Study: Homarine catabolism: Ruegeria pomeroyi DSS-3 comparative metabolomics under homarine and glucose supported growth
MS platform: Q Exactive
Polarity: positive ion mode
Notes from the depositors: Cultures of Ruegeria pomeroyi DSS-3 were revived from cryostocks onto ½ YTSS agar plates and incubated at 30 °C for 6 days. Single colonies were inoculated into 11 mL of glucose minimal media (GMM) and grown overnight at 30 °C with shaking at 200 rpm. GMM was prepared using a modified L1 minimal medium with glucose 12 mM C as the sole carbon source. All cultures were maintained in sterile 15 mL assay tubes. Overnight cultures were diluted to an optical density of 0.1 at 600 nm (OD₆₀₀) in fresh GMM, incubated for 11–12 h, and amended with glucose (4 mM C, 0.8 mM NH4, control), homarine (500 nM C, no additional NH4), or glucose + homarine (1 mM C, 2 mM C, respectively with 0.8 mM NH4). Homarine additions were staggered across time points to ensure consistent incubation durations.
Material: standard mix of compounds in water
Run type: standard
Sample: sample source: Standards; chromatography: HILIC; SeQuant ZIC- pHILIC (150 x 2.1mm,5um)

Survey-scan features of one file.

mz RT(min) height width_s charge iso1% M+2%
308.962 13.39 3.9e4 23 - - -
332.964 13.39 2.8e4 20 - - -
230.248 13.39 1.9e4 60 - - -
376.954 13.41 4.0e4 23 - - -
313.932 13.41 3.5e4 25 - - -
378.952 13.41 2.2e4 21 - - -
312.898 13.41 2.1e4 23 - - -
156.033 13.43 3.0e4 22 - - -
294.981 13.44 9.6e4 23 - - -
278.995 13.44 6.5e4 46 - - -
88.022 13.44 2.1e4 48 - - -
92.071 13.44 2.1e4 78 - - -
315.929 13.44 1.9e4 13 - - -
144.138 13.44 1.8e4 35 - - -
232.926 13.46 6.2e4 22 - - -
229.013 13.46 2.0e4 20 - - -
417.909 13.46 1.9e4 20 - - -
334.962 13.46 1.8e4 22 - - -
234.923 13.47 2.3e4 21 - - -
280.990 13.49 2.3e4 29 - - -
141.000 13.51 6.8e4 37 - - -
100.025 13.51 6.4e4 133 - - -
322.016 13.52 4.3e4 31 - - -
365.070 13.54 1.1e5 15 - - -
320.021 13.54 8.7e4 39 - - -
427.061 13.54 6.7e4 14 - - -
293.986 13.54 3.9e4 23 - - -
316.964 13.54 3.5e4 24 - - -
386.047 13.55 7.9e4 16 - - -
94.546 13.55 5.1e4 13 - - -
449.043 13.57 1.9e4 12 - - -
224.078 13.57 1.9e4 47 - - -
95.050 13.58 2.6e4 16 - - -
331.930 13.58 2.2e4 24 - - -
366.070 13.58 2.0e4 12 - - -
152.057 13.60 8.8e4 17 - - -
426.027 13.60 2.9e4 14 - - -
443.039 13.60 2.1e4 13 - - -
140.011 13.63 6.9e4 15 - - -
226.021 13.63 2.5e4 23 - - -
